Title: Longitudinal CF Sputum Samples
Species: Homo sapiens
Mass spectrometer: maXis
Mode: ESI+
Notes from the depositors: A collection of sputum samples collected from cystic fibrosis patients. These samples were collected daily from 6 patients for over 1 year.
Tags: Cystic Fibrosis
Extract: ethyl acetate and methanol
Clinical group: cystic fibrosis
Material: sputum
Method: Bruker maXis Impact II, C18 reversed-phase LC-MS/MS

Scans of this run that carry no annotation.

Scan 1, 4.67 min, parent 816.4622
mzs: [86.0924, 159.0897, 272.1763, 273.1795, 287.1726, 297.1560, 300.1686, 315.1671, 400.2527, 428.2512, 501.2477, 586.3369, 596.3253, 614.3318]
intensities: [0.191, 0.400, 1.000, 0.194, 0.252, 0.209, 0.412, 0.588, 0.200, 0.250, 0.296, 0.300, 0.205, 0.201]

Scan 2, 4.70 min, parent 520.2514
mzs: [110.0689, 120.0783, 136.0735, 166.0600, 192.1010, 207.1241, 235.1190, 237.1246, 238.1262, 257.1401, 285.1343, 364.1830, 382.1860, 400.1619]
intensities: [0.561, 0.353, 1.000, 0.178, 0.316, 0.177, 0.574, 0.955, 0.264, 0.245, 0.181, 0.129, 0.226, 0.130]

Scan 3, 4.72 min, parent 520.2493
mzs: [86.0928, 101.0663, 110.0672, 120.0775, 136.0730, 166.0564, 174.0904, 192.1014, 207.1268, 235.1182, 237.1232, 257.1407, 285.1347, 382.1922]
intensities: [0.161, 0.166, 0.596, 0.492, 0.746, 0.225, 0.182, 0.254, 0.257, 0.623, 1.000, 0.251, 0.253, 0.209]

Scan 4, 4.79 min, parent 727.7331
mzs: [86.0923, 101.0665, 120.0776, 129.0995, 136.0718, 187.1433, 188.1468, 215.1384, 230.0753, 233.1652, 242.1521, 293.1096, 349.1485, 377.1484]
intensities: [0.271, 0.097, 0.177, 0.089, 0.189, 1.000, 0.080, 0.212, 0.153, 0.074, 0.075, 0.083, 0.171, 0.131]

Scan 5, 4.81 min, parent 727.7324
mzs: [86.0922, 120.0777, 129.0993, 136.0728, 142.1203, 187.1429, 188.1455, 215.1384, 230.0774, 293.1146, 330.1691, 349.1514, 377.1474, 389.2186]
intensities: [0.333, 0.248, 0.069, 0.135, 0.073, 1.000, 0.142, 0.184, 0.253, 0.089, 0.065, 0.188, 0.141, 0.080]

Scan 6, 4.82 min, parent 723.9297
mzs: [86.0926, 120.0778, 136.0723, 187.1426, 188.1471, 215.1389, 230.0756, 249.1590, 262.1210, 265.1201, 316.1478, 349.1515, 377.1470, 436.7734]
intensities: [0.372, 0.341, 0.193, 1.000, 0.132, 0.169, 0.261, 0.085, 0.086, 0.083, 0.091, 0.142, 0.207, 0.100]

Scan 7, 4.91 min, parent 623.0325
mzs: [159.0870, 287.9469, 331.9499, 351.9653, 393.9742, 413.9788, 415.9728, 455.9863, 475.9959, 477.9865, 540.0077, 541.0180, 558.0186, 623.0330]
intensities: [0.108, 0.077, 0.105, 0.079, 0.266, 0.188, 0.098, 0.180, 0.252, 0.244, 0.902, 0.080, 0.293, 1.000]

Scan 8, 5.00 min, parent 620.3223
mzs: [120.0787, 129.1009, 159.1104, 207.1131, 331.9538, 393.9684, 415.9774, 455.9917, 475.9924, 477.9913, 540.0047, 541.0124, 558.0176, 564.3138]
intensities: [0.094, 0.097, 0.084, 0.300, 0.086, 0.215, 0.175, 0.161, 0.184, 0.310, 1.000, 0.137, 0.349, 0.105]

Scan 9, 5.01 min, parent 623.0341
mzs: [120.0774, 207.1094, 235.1080, 331.9532, 351.9616, 393.9718, 413.9807, 415.9745, 455.9880, 475.9926, 477.9859, 540.0080, 558.0206, 623.0323]
intensities: [0.144, 0.262, 0.148, 0.139, 0.140, 0.254, 0.184, 0.118, 0.242, 0.188, 0.354, 1.000, 0.288, 0.991]

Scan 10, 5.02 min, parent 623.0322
mzs: [86.0904, 120.0775, 136.0716, 331.9592, 393.9728, 413.9827, 415.9729, 455.9809, 475.9979, 477.9897, 540.0060, 541.0140, 558.0179, 623.0353]
intensities: [0.108, 0.155, 0.116, 0.111, 0.169, 0.148, 0.139, 0.170, 0.268, 0.398, 1.000, 0.110, 0.364, 0.876]

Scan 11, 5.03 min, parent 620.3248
mzs: [110.0667, 120.0775, 136.0732, 207.1165, 331.9541, 393.9686, 413.9784, 415.9711, 455.9911, 457.9784, 475.9946, 477.9929, 540.0072, 558.0205]
intensities: [0.085, 0.077, 0.129, 0.088, 0.138, 0.110, 0.131, 0.228, 0.165, 0.101, 0.212, 0.303, 1.000, 0.245]

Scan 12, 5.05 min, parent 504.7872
mzs: [72.0760, 84.0763, 86.0917, 116.0669, 120.0775, 129.0996, 159.1108, 161.0913, 173.1263, 175.1181, 189.0867, 201.1214, 244.1258, 270.1460]
intensities: [0.246, 0.342, 0.519, 0.293, 0.333, 1.000, 0.396, 0.206, 0.877, 0.234, 0.168, 0.193, 0.312, 0.290]

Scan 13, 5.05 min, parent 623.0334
mzs: [120.0773, 129.0988, 331.9595, 351.9612, 393.9719, 413.9767, 415.9767, 455.9882, 475.9972, 477.9917, 540.0076, 541.0140, 558.0172, 623.0336]
intensities: [0.099, 0.080, 0.142, 0.092, 0.265, 0.195, 0.190, 0.275, 0.197, 0.416, 1.000, 0.096, 0.233, 0.771]

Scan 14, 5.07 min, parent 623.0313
mzs: [110.0718, 287.9510, 331.9547, 373.9631, 393.9700, 413.9794, 415.9759, 455.9864, 475.9926, 477.9927, 540.0064, 541.0104, 558.0175, 623.0327]
intensities: [0.072, 0.076, 0.148, 0.088, 0.257, 0.143, 0.098, 0.158, 0.453, 0.321, 0.951, 0.169, 0.415, 1.000]

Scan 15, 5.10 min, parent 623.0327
mzs: [110.0667, 120.0779, 159.0882, 351.9589, 393.9735, 413.9770, 415.9769, 455.9893, 475.9951, 477.9908, 540.0051, 541.0095, 558.0178, 623.0314]
intensities: [0.139, 0.129, 0.184, 0.103, 0.188, 0.107, 0.104, 0.123, 0.192, 0.302, 1.000, 0.186, 0.327, 0.857]

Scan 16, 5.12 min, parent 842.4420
mzs: [86.0920, 120.0782, 121.0809, 165.1007, 233.1641, 248.1390, 259.1067, 276.1363, 277.1384, 279.1684, 357.2167, 372.1965, 389.2171, 613.2923]
intensities: [0.125, 0.778, 0.111, 0.410, 0.163, 0.125, 0.206, 1.000, 0.169, 0.102, 0.083, 0.085, 0.326, 0.084]

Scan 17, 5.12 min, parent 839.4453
mzs: [86.0914, 120.0785, 165.1005, 248.1406, 259.1125, 261.1597, 276.1347, 277.1379, 370.1756, 389.2188, 498.2730, 613.2986, 635.3803, 726.3716]
intensities: [0.077, 0.453, 0.322, 0.074, 0.092, 0.084, 1.000, 0.093, 0.085, 0.233, 0.069, 0.089, 0.075, 0.062]

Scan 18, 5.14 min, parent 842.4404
mzs: [86.0914, 120.0776, 129.0996, 165.1007, 233.1654, 242.0812, 248.1426, 259.1091, 276.1350, 277.1390, 370.1740, 389.2199, 498.2670, 613.2960]
intensities: [0.150, 0.888, 0.127, 0.460, 0.115, 0.090, 0.142, 0.203, 1.000, 0.163, 0.093, 0.276, 0.100, 0.121]

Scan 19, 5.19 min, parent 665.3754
mzs: [84.0746, 86.0926, 129.1006, 130.0835, 136.0731, 147.1129, 169.0947, 173.1278, 174.1305, 201.1226, 260.1979, 332.1579, 428.2874, 429.2917]
intensities: [0.109, 0.542, 0.083, 0.168, 0.277, 0.129, 0.297, 1.000, 0.126, 0.132, 0.222, 0.085, 0.341, 0.084]

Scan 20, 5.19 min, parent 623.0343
mzs: [120.0769, 159.0916, 331.9547, 351.9589, 393.9703, 413.9791, 415.9694, 455.9887, 475.9963, 477.9907, 540.0070, 541.0110, 558.0162, 623.0338]
intensities: [0.146, 0.087, 0.085, 0.091, 0.127, 0.209, 0.101, 0.225, 0.202, 0.290, 1.000, 0.126, 0.405, 0.853]

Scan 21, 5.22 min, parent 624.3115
mzs: [393.9718, 455.9867, 475.9932, 477.9911, 540.0063, 558.0135, 622.0300]
intensities: [0.035, 0.034, 0.051, 0.076, 0.172, 0.068, 1.000]

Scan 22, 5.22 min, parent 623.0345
mzs: [86.0916, 110.0660, 120.0777, 247.1108, 331.9559, 393.9718, 413.9794, 455.9901, 475.9981, 477.9879, 540.0071, 541.0096, 558.0182, 623.0339]
intensities: [0.123, 0.094, 0.150, 0.166, 0.116, 0.226, 0.123, 0.248, 0.266, 0.326, 0.847, 0.094, 0.342, 1.000]

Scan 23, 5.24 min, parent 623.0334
mzs: [187.1436, 289.9460, 331.9532, 351.9587, 393.9700, 413.9786, 415.9787, 455.9877, 475.9929, 477.9922, 540.0067, 541.0139, 558.0175, 623.0321]
intensities: [0.114, 0.103, 0.134, 0.109, 0.229, 0.165, 0.119, 0.198, 0.295, 0.367, 1.000, 0.154, 0.329, 0.735]

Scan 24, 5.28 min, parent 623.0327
mzs: [209.0792, 323.1465, 331.9584, 353.9586, 393.9710, 413.9811, 415.9663, 416.9532, 455.9879, 475.9950, 477.9894, 540.0063, 558.0181, 623.0329]
intensities: [0.102, 0.083, 0.138, 0.106, 0.198, 0.110, 0.129, 0.075, 0.191, 0.255, 0.521, 1.000, 0.259, 0.887]

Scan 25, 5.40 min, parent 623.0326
mzs: [247.9329, 331.9470, 333.9496, 351.9612, 393.9712, 413.9764, 415.9718, 455.9899, 475.9915, 477.9928, 540.0052, 541.0031, 558.0172, 623.0328]
intensities: [0.113, 0.124, 0.114, 0.129, 0.270, 0.260, 0.193, 0.270, 0.247, 0.442, 1.000, 0.108, 0.473, 0.737]

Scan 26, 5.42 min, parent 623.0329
mzs: [290.9281, 331.9509, 351.9599, 393.9716, 413.9768, 415.9789, 455.9878, 475.9930, 477.9901, 540.0085, 541.0082, 558.0162, 559.0125, 623.0333]
intensities: [0.111, 0.146, 0.093, 0.175, 0.106, 0.099, 0.245, 0.201, 0.479, 0.944, 0.137, 0.260, 0.070, 1.000]

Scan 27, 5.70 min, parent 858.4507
mzs: [70.0602, 72.0752, 86.0929, 120.0770, 136.0738, 137.0748, 159.0896, 166.0845, 244.0913, 253.1159, 256.1457, 369.1885, 672.8300, 754.4267]
intensities: [0.170, 0.218, 0.187, 0.299, 1.000, 0.141, 0.145, 0.290, 0.208, 0.341, 0.230, 0.173, 0.230, 0.159]

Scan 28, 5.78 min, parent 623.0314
mzs: [289.9419, 331.9497, 351.9622, 373.9646, 393.9696, 413.9774, 415.9753, 455.9916, 475.9941, 477.9891, 540.0042, 541.0033, 558.0195, 623.0325]
intensities: [0.088, 0.107, 0.085, 0.107, 0.179, 0.092, 0.236, 0.163, 0.286, 0.441, 1.000, 0.139, 0.386, 0.955]

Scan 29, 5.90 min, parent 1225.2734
mzs: [213.0865, 245.0798, 302.1349, 303.1321, 403.1841, 490.2019, 587.2328, 704.8967, 705.8833]
intensities: [0.145, 0.061, 1.000, 0.098, 0.186, 0.070, 0.051, 0.093, 0.057]

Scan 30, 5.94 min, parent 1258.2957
mzs: [213.0872, 245.0764, 284.1230, 383.1958, 385.1752, 401.2045, 402.2088, 502.2510, 503.2484, 589.2828, 655.3608, 655.8606, 702.3617, 705.4041]
intensities: [0.261, 0.045, 0.243, 0.040, 0.044, 1.000, 0.197, 0.204, 0.042, 0.057, 0.044, 0.053, 0.040, 0.048]

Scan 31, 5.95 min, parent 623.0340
mzs: [123.0396, 289.9429, 353.9515, 393.9712, 413.9738, 415.9744, 455.9895, 475.9914, 477.9889, 496.0002, 540.0069, 541.0108, 558.0176, 623.0341]
intensities: [0.091, 0.081, 0.094, 0.126, 0.080, 0.155, 0.320, 0.210, 0.450, 0.106, 1.000, 0.101, 0.383, 0.878]

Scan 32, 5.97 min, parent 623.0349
mzs: [129.0969, 331.9552, 351.9599, 393.9727, 395.9749, 413.9813, 415.9754, 455.9886, 475.9969, 477.9893, 540.0061, 541.0153, 558.0193, 623.0344]
intensities: [0.117, 0.113, 0.120, 0.283, 0.100, 0.171, 0.140, 0.241, 0.314, 0.431, 1.000, 0.094, 0.410, 0.817]

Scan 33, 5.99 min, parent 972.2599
mzs: [72.0771, 86.0915, 120.0779, 129.0993, 136.0735, 145.0952, 159.0904, 166.0856, 173.0910, 186.1213, 253.1183, 256.1458, 286.1772, 672.8220]
intensities: [0.254, 0.399, 0.283, 0.257, 1.000, 0.362, 0.722, 0.299, 0.491, 0.265, 0.427, 0.299, 0.351, 0.225]

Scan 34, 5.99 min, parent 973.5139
mzs: [72.0768, 120.0777, 136.0733, 145.0950, 159.0896, 166.0852, 173.0912, 253.1178, 256.1443, 286.1764, 472.2542, 672.8215, 673.3278, 756.4421]
intensities: [0.254, 0.250, 1.000, 0.429, 0.630, 0.412, 0.698, 0.574, 0.232, 0.462, 0.229, 0.224, 0.281, 0.229]

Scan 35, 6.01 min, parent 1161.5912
mzs: [70.0602, 136.0732, 159.0876, 173.0897, 205.0829, 213.0857, 286.1745, 302.1353, 303.1416, 304.1458, 401.2152, 403.1830, 454.1984, 831.3815]
intensities: [0.052, 0.047, 0.057, 0.092, 0.056, 0.138, 0.065, 1.000, 0.131, 0.056, 0.049, 0.120, 0.055, 0.047]

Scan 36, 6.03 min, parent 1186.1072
mzs: [86.0915, 159.0916, 173.0904, 213.0869, 284.1234, 286.1753, 314.1393, 383.1945, 401.2031, 402.2072, 502.2535, 503.2564, 589.2797, 756.4440]
intensities: [0.063, 0.111, 0.114, 0.241, 0.261, 0.159, 0.061, 0.061, 1.000, 0.173, 0.188, 0.065, 0.075, 0.070]

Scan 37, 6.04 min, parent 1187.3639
mzs: [86.0921, 159.0901, 173.0921, 213.0858, 284.1248, 286.1789, 383.1933, 385.1772, 401.2028, 402.2066, 403.2079, 502.2506, 553.2683, 589.2855]
intensities: [0.052, 0.087, 0.064, 0.261, 0.285, 0.067, 0.064, 0.044, 1.000, 0.197, 0.055, 0.193, 0.047, 0.102]

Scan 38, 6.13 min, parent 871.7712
mzs: [86.0917, 104.0483, 120.0781, 127.0852, 143.1167, 175.0890, 202.0789, 203.0840, 207.1093, 260.1059, 261.1111, 345.1966, 373.1895, 716.9024]
intensities: [0.266, 0.253, 0.385, 0.140, 0.375, 0.384, 0.145, 0.325, 0.115, 1.000, 0.130, 0.292, 0.126, 0.218]

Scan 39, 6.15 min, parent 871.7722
mzs: [86.0922, 104.0495, 120.0776, 127.0837, 143.1164, 175.0895, 203.0840, 246.0897, 260.1079, 345.1982, 373.1906, 716.8999, 717.4067, 774.4162]
intensities: [0.404, 0.205, 0.184, 0.279, 0.479, 0.528, 0.641, 0.181, 1.000, 0.312, 0.268, 0.237, 0.162, 0.158]

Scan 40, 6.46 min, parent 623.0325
mzs: [289.9439, 295.1511, 351.9613, 393.9699, 413.9796, 415.9717, 455.9883, 457.9782, 475.9924, 477.9906, 540.0067, 541.0067, 558.0157, 623.0280]
intensities: [0.098, 0.087, 0.090, 0.200, 0.196, 0.126, 0.219, 0.103, 0.220, 0.233, 1.000, 0.112, 0.326, 0.709]

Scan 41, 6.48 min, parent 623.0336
mzs: [331.9517, 351.9584, 353.9529, 393.9691, 413.9758, 415.9731, 455.9884, 475.9951, 477.9919, 540.0056, 541.0100, 558.0208, 559.0165, 623.0341]
intensities: [0.152, 0.104, 0.089, 0.288, 0.163, 0.243, 0.279, 0.434, 0.536, 1.000, 0.174, 0.450, 0.080, 0.883]

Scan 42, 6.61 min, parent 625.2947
mzs: [393.9716, 455.9897, 475.9907, 477.9897, 540.0063, 558.0159, 622.0293, 623.0303]
intensities: [0.050, 0.031, 0.052, 0.072, 0.159, 0.058, 1.000, 0.181]

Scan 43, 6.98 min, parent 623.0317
mzs: [123.0386, 351.9561, 393.9739, 413.9763, 415.9782, 455.9856, 457.9851, 475.9968, 477.9888, 478.9996, 540.0065, 541.0134, 558.0161, 623.0319]
intensities: [0.124, 0.144, 0.241, 0.154, 0.135, 0.217, 0.086, 0.399, 0.450, 0.091, 1.000, 0.146, 0.446, 0.878]

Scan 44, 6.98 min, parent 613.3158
mzs: [123.0378, 137.0508, 153.0192, 179.1079, 181.0836, 195.0992, 223.0971, 235.1275, 237.1132, 253.1059, 293.1756, 329.1583, 557.1665, 558.1683]
intensities: [0.161, 0.114, 0.059, 0.080, 0.079, 0.060, 0.070, 0.083, 0.066, 0.090, 0.079, 0.095, 1.000, 0.171]

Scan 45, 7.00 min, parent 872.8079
mzs: [101.0671, 120.0771, 129.0996, 187.1438, 188.1468, 215.1377, 230.1478, 284.1255, 343.2006, 350.1380, 419.1937, 447.1905, 560.2742, 793.4395]
intensities: [0.846, 0.256, 0.250, 1.000, 0.179, 0.397, 0.158, 0.463, 0.286, 0.243, 0.243, 0.428, 0.183, 0.209]

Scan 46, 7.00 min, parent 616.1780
mzs: [123.0389, 237.1116, 498.1521, 555.1660, 556.1737, 557.1654, 558.1656, 559.1744, 614.1790, 616.1778]
intensities: [0.022, 0.016, 0.041, 0.026, 0.024, 0.481, 0.200, 0.031, 0.073, 1.000]

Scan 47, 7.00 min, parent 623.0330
mzs: [123.0403, 291.9415, 331.9499, 391.9737, 393.9706, 415.9788, 455.9698, 475.9920, 477.9913, 540.0070, 541.0096, 558.0154, 559.0207, 623.0303]
intensities: [0.116, 0.144, 0.128, 0.091, 0.350, 0.220, 0.095, 0.272, 0.385, 1.000, 0.194, 0.455, 0.096, 0.913]

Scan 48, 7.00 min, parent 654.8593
mzs: [101.0675, 120.0784, 129.1005, 181.0805, 187.1424, 209.0808, 381.1809, 557.1652, 558.1651, 614.1783, 615.1860, 616.1782, 617.1797, 618.1928]
intensities: [0.098, 0.086, 0.045, 0.045, 0.078, 0.072, 0.045, 0.272, 0.109, 0.057, 0.067, 1.000, 0.349, 0.067]

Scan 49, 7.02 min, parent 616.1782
mzs: [498.1505, 555.1716, 557.1644, 558.1675, 559.1703, 614.1808, 616.1776]
intensities: [0.051, 0.042, 0.703, 0.255, 0.042, 0.066, 1.000]

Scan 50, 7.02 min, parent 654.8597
mzs: [123.0379, 267.1217, 557.1659, 558.1660, 614.1787, 615.1824, 616.1774, 617.1826, 618.1887]
intensities: [0.037, 0.032, 0.214, 0.052, 0.062, 0.031, 1.000, 0.388, 0.054]

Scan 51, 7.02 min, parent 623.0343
mzs: [123.0364, 136.0715, 331.9556, 351.9658, 393.9707, 413.9799, 415.9768, 455.9875, 475.9948, 477.9900, 540.0092, 541.0052, 558.0189, 623.0350]
intensities: [0.086, 0.079, 0.091, 0.103, 0.098, 0.101, 0.101, 0.136, 0.233, 0.378, 1.000, 0.118, 0.366, 0.827]

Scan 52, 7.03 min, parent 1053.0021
mzs: [255.0990, 273.1080, 358.1994, 386.1917, 512.2510, 515.2355, 598.2747, 616.2821, 659.3167, 660.3258, 669.3097, 670.3097, 687.3235, 758.3865]
intensities: [0.654, 0.886, 0.396, 0.796, 0.392, 0.563, 0.572, 0.364, 0.439, 0.263, 1.000, 0.387, 0.351, 0.258]

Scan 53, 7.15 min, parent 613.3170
mzs: [123.0390, 137.0526, 555.1772, 556.1636, 557.1647, 558.1642]
intensities: [0.063, 0.044, 0.048, 0.039, 1.000, 0.328]

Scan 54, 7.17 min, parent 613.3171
mzs: [123.0392, 137.0619, 195.0993, 237.1107, 251.0880, 267.1190, 351.1798, 498.1555, 555.1674, 556.1664, 557.1648, 558.1676, 559.1673, 613.3196]
intensities: [0.086, 0.046, 0.039, 0.060, 0.047, 0.059, 0.039, 0.035, 0.158, 0.053, 1.000, 0.288, 0.055, 0.035]

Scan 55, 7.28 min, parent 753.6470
mzs: [84.0399, 101.0673, 104.0486, 120.0764, 136.0732, 137.0788, 181.0975, 187.1440, 215.1386, 247.1435, 283.1300, 284.1232, 343.1944, 447.1895]
intensities: [0.158, 0.348, 0.110, 0.176, 1.000, 0.136, 0.102, 0.653, 0.121, 0.097, 0.172, 0.229, 0.096, 0.158]

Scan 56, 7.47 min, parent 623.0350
mzs: [282.2788, 331.9564, 351.9609, 381.1862, 393.9713, 413.9791, 455.9899, 475.9945, 477.9926, 478.9788, 540.0057, 541.0165, 558.0167, 623.0341]
intensities: [0.093, 0.104, 0.104, 0.100, 0.233, 0.138, 0.190, 0.261, 0.459, 0.100, 0.865, 0.133, 0.357, 1.000]

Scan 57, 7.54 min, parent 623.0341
mzs: [123.0395, 331.9497, 351.9610, 353.9587, 393.9757, 413.9782, 415.9725, 455.9888, 475.9951, 477.9941, 540.0059, 541.0054, 558.0146, 623.0325]
intensities: [0.122, 0.088, 0.088, 0.076, 0.163, 0.076, 0.118, 0.213, 0.164, 0.341, 1.000, 0.091, 0.364, 0.894]

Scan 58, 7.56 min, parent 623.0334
mzs: [123.0387, 270.9868, 331.9534, 351.9617, 393.9746, 413.9859, 455.9888, 457.9859, 475.9901, 477.9924, 478.9905, 540.0067, 558.0178, 623.0356]
intensities: [0.163, 0.121, 0.250, 0.121, 0.283, 0.227, 0.330, 0.096, 0.288, 0.616, 0.104, 1.000, 0.535, 0.924]

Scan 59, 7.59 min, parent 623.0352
mzs: [123.0390, 331.9556, 351.9603, 393.9708, 413.9815, 415.9718, 455.9871, 475.9926, 477.9893, 478.9757, 540.0096, 540.9933, 558.0194, 623.0337]
intensities: [0.132, 0.110, 0.122, 0.249, 0.222, 0.180, 0.184, 0.299, 0.320, 0.100, 0.629, 0.120, 0.333, 1.000]

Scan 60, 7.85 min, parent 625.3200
mzs: [123.0370, 137.0542, 289.9459, 290.9274, 331.9510, 413.9755, 455.9849, 475.9928, 477.9880, 540.0065, 541.0081, 558.0148, 622.0311, 623.0338]
intensities: [0.050, 0.044, 0.037, 0.035, 0.048, 0.033, 0.034, 0.041, 0.080, 0.212, 0.035, 0.086, 1.000, 0.236]

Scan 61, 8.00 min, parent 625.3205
mzs: [123.0398, 209.0759, 393.9691, 413.9771, 415.9702, 455.9919, 475.9924, 477.9918, 540.0108, 541.0098, 558.0141, 622.0298, 623.0329]
intensities: [0.037, 0.033, 0.065, 0.039, 0.033, 0.039, 0.036, 0.058, 0.210, 0.042, 0.097, 1.000, 0.234]

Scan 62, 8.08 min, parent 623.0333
mzs: [123.0404, 209.0709, 221.1180, 289.9434, 351.9612, 393.9722, 413.9771, 415.9613, 455.9914, 475.9932, 477.9898, 540.0052, 558.0192, 623.0314]
intensities: [0.156, 0.126, 0.118, 0.129, 0.129, 0.183, 0.294, 0.119, 0.136, 0.306, 0.445, 0.999, 0.358, 1.000]

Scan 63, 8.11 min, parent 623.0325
mzs: [123.0371, 211.0946, 331.9567, 351.9671, 393.9707, 395.9728, 413.9724, 415.9749, 455.9845, 475.9916, 477.9869, 540.0048, 558.0178, 623.0293]
intensities: [0.160, 0.081, 0.098, 0.118, 0.250, 0.092, 0.116, 0.160, 0.124, 0.225, 0.253, 1.000, 0.379, 0.657]

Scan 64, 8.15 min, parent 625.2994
mzs: [197.0770, 393.9712, 413.9784, 455.9864, 476.0008, 477.9878, 540.0063, 541.0100, 558.0137, 622.0303, 623.0329]
intensities: [0.038, 0.070, 0.031, 0.061, 0.059, 0.055, 0.171, 0.051, 0.078, 1.000, 0.232]

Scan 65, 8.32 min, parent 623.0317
mzs: [209.0773, 265.0108, 283.0161, 331.9517, 341.3078, 393.9691, 413.9740, 415.9732, 475.9961, 477.9921, 540.0069, 541.0101, 558.0176, 623.0307]
intensities: [0.115, 0.115, 0.135, 0.113, 0.333, 0.201, 0.153, 0.198, 0.225, 0.363, 1.000, 0.128, 0.352, 0.543]

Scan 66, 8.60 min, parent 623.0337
mzs: [237.1101, 333.9539, 365.1495, 393.9721, 413.9796, 415.9734, 455.9886, 457.9851, 475.9930, 477.9932, 540.0048, 541.0129, 558.0169, 623.0325]
intensities: [0.141, 0.108, 0.098, 0.335, 0.161, 0.246, 0.162, 0.108, 0.239, 0.366, 0.941, 0.200, 0.311, 1.000]

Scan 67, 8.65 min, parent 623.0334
mzs: [137.0535, 193.0829, 209.0784, 237.1102, 331.9542, 351.9601, 393.9731, 413.9788, 455.9857, 475.9951, 477.9903, 540.0075, 558.0162, 623.0335]
intensities: [0.148, 0.159, 0.150, 0.187, 0.214, 0.184, 0.427, 0.203, 0.309, 0.312, 0.331, 1.000, 0.368, 0.982]

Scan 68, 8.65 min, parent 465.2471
mzs: [98.9820, 155.0087, 294.3170, 295.3186, 312.3283, 313.3332, 392.2922, 448.3218]
intensities: [0.040, 0.064, 1.000, 0.158, 0.216, 0.036, 0.046, 0.043]

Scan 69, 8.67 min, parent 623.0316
mzs: [279.1221, 295.1159, 331.9491, 351.9621, 353.9553, 393.9711, 413.9801, 415.9679, 455.9872, 475.9940, 477.9921, 540.0067, 558.0159, 623.0334]
intensities: [0.117, 0.100, 0.138, 0.129, 0.101, 0.127, 0.098, 0.135, 0.216, 0.271, 0.511, 1.000, 0.431, 0.604]

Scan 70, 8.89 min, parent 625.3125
mzs: [123.0378, 137.0538, 181.0859, 209.0754, 393.9692, 415.9705, 475.9927, 477.9906, 540.0059, 541.0054, 558.0197, 622.0311, 623.0312]
intensities: [0.043, 0.050, 0.030, 0.038, 0.066, 0.043, 0.041, 0.103, 0.189, 0.033, 0.070, 1.000, 0.189]

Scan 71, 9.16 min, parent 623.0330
mzs: [123.0395, 309.1261, 311.1507, 323.1495, 325.1619, 331.9565, 393.9704, 455.9926, 475.9956, 477.9884, 540.0084, 558.0171, 559.0223, 623.0356]
intensities: [0.163, 0.149, 0.105, 0.106, 0.128, 0.119, 0.265, 0.109, 0.171, 0.227, 0.785, 0.308, 0.107, 1.000]

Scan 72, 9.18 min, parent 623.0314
mzs: [137.0554, 307.1483, 331.9533, 351.1790, 393.9733, 413.9736, 415.9711, 455.9887, 475.9958, 477.9949, 540.0030, 541.0113, 558.0165, 623.0374]
intensities: [0.212, 0.143, 0.238, 0.149, 0.255, 0.270, 0.178, 0.166, 0.366, 0.469, 1.000, 0.139, 0.267, 0.799]

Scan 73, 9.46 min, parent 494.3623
mzs: [83.0799, 109.0940, 123.0383, 155.0076, 193.0827, 267.1219, 322.3483, 323.3509, 324.3505, 340.3566, 341.3570, 420.3284, 421.3276, 494.3647]
intensities: [0.055, 0.084, 0.053, 0.069, 0.057, 0.051, 1.000, 0.332, 0.050, 0.279, 0.058, 0.059, 0.050, 0.147]

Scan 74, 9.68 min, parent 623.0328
mzs: [123.0393, 137.0573, 183.0643, 193.0827, 323.1483, 349.1605, 393.9715, 415.9805, 455.9892, 475.9941, 477.9868, 540.0108, 558.0164, 623.0276]
intensities: [0.198, 0.144, 0.165, 0.148, 0.158, 0.145, 0.255, 0.144, 0.281, 0.229, 0.340, 1.000, 0.434, 0.935]

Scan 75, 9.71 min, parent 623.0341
mzs: [123.0386, 137.0564, 181.0811, 237.1071, 323.1536, 331.9515, 393.9731, 415.9731, 455.9895, 475.9969, 477.9890, 540.0062, 558.0198, 623.0304]
intensities: [0.160, 0.127, 0.164, 0.130, 0.154, 0.160, 0.337, 0.150, 0.218, 0.153, 0.364, 1.000, 0.326, 0.807]

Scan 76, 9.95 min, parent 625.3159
mzs: [123.0380, 137.0538, 193.0827, 235.1298, 267.1249, 309.1331, 325.1605, 393.9705, 475.9878, 477.9901, 540.0081, 558.0168, 622.0303, 623.0272]
intensities: [0.108, 0.043, 0.055, 0.041, 0.050, 0.041, 0.058, 0.083, 0.047, 0.075, 0.204, 0.077, 1.000, 0.170]

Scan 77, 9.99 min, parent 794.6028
mzs: [83.0800, 95.0812, 146.9798, 184.0718, 185.0765, 265.2489, 267.2665, 341.3060, 352.2864, 605.5511, 606.5518, 607.5524]
intensities: [0.031, 0.033, 0.031, 1.000, 0.056, 0.030, 0.038, 0.055, 0.054, 0.346, 0.268, 0.074]

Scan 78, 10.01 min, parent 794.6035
mzs: [95.0817, 97.0971, 184.0722, 185.0735, 265.2543, 267.2669, 341.3062, 352.2889, 605.5496, 606.5563, 607.5601]
intensities: [0.033, 0.033, 1.000, 0.046, 0.031, 0.033, 0.070, 0.041, 0.289, 0.240, 0.067]

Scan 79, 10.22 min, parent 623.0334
mzs: [123.0381, 137.0539, 181.0812, 193.0851, 237.1073, 251.1317, 323.1512, 393.9743, 455.9983, 475.9944, 477.9947, 540.0085, 558.0245, 623.0338]
intensities: [0.461, 0.149, 0.171, 0.173, 0.152, 0.164, 0.223, 0.179, 0.199, 0.158, 0.226, 1.000, 0.288, 0.917]

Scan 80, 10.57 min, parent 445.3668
mzs: [109.0994, 113.0581, 123.0362, 137.0571, 137.0924, 181.0774, 183.0615, 237.1460, 255.1198, 313.1625, 445.3673]
intensities: [0.029, 0.059, 0.038, 0.029, 0.034, 0.040, 0.033, 0.073, 0.066, 0.030, 1.000]

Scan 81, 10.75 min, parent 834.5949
mzs: [123.0372, 184.0723, 185.0725, 224.2360, 236.2372, 237.2377, 252.2686, 254.2458, 264.2694, 265.2732, 282.2797, 474.4673, 492.4778, 493.4822]
intensities: [0.052, 1.000, 0.088, 0.054, 0.429, 0.050, 0.049, 0.095, 0.490, 0.187, 0.070, 0.116, 0.258, 0.091]

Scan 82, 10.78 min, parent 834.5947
mzs: [123.0369, 184.0715, 185.0753, 224.2379, 236.2367, 237.2424, 252.2704, 254.2481, 264.2683, 265.2739, 282.2808, 474.4707, 492.4770, 493.4793]
intensities: [0.047, 1.000, 0.090, 0.055, 0.595, 0.096, 0.055, 0.100, 0.560, 0.115, 0.082, 0.077, 0.342, 0.132]

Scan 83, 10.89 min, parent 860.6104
mzs: [184.0718, 185.0751, 250.2529, 262.2526, 263.2568, 280.2643, 281.2659, 488.4866, 500.4853, 501.4877, 502.4935, 518.4943, 519.4986, 520.5010]
intensities: [0.665, 0.052, 0.120, 1.000, 0.207, 0.174, 0.032, 0.044, 0.078, 0.033, 0.033, 0.282, 0.111, 0.033]

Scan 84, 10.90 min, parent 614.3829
mzs: [121.0607, 123.0384, 126.0525, 137.0558, 138.0522, 168.0644, 193.0827, 204.0856, 252.2680, 264.2708, 265.2738, 282.2808, 323.1503, 520.5067]
intensities: [0.067, 0.188, 0.095, 0.077, 0.609, 0.157, 0.080, 0.162, 0.150, 1.000, 0.113, 0.207, 0.073, 0.123]

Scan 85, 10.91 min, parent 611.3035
mzs: [123.0374, 126.0516, 137.0562, 138.0526, 139.0581, 144.0643, 168.0652, 181.0796, 186.0737, 204.0859, 252.2706, 264.2705, 265.2725, 282.2795]
intensities: [0.127, 0.100, 0.137, 0.712, 0.094, 0.108, 0.177, 0.154, 0.089, 0.110, 0.100, 1.000, 0.111, 0.168]

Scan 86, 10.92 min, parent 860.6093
mzs: [184.0722, 185.0750, 250.2527, 262.2539, 263.2569, 264.2684, 280.2650, 281.2701, 500.4844, 518.4957, 519.4946, 603.5356]
intensities: [0.762, 0.060, 0.130, 1.000, 0.224, 0.038, 0.135, 0.038, 0.062, 0.252, 0.087, 0.055]

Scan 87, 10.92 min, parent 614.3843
mzs: [123.0381, 126.0529, 137.0564, 138.0524, 144.0620, 168.0649, 181.0829, 186.0750, 252.2662, 264.2689, 265.2725, 282.2807, 329.1550, 520.5069]
intensities: [0.082, 0.078, 0.070, 0.908, 0.098, 0.205, 0.112, 0.084, 0.106, 1.000, 0.177, 0.146, 0.077, 0.096]

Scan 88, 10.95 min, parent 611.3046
mzs: [123.0380, 126.0542, 137.0538, 138.0522, 165.0513, 168.0654, 193.0835, 195.1004, 237.1079, 252.2708, 264.2697, 265.2726, 282.2812, 295.1515]
intensities: [0.178, 0.144, 0.115, 0.674, 0.107, 0.146, 0.100, 0.169, 0.097, 0.138, 1.000, 0.193, 0.158, 0.112]

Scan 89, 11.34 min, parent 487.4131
mzs: [109.0978, 123.0362, 123.0784, 163.0744, 179.1098, 181.0828, 193.0820, 197.0738, 209.0807, 237.1117, 255.1267, 329.1677, 485.3894, 487.4135]
intensities: [0.037, 0.108, 0.071, 0.038, 0.037, 0.108, 0.074, 0.045, 0.053, 0.050, 0.047, 0.037, 0.067, 1.000]

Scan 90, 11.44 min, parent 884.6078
mzs: [86.0947, 123.0392, 153.0470, 184.0723, 195.0995, 253.1048, 283.0227, 284.0231, 309.1680, 395.2031, 604.5424, 627.5361, 723.5623, 884.6070]
intensities: [0.014, 0.034, 0.015, 0.250, 0.016, 0.018, 0.033, 0.016, 0.019, 0.025, 0.016, 0.014, 0.014, 1.000]

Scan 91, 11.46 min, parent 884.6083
mzs: [123.0400, 137.0557, 146.9807, 181.0855, 184.0725, 185.0742, 197.0770, 237.1092, 253.1069, 255.1210, 283.0183, 627.5392, 722.5626, 884.6067]
intensities: [0.018, 0.024, 0.013, 0.015, 0.258, 0.012, 0.011, 0.017, 0.012, 0.013, 0.030, 0.012, 0.012, 1.000]
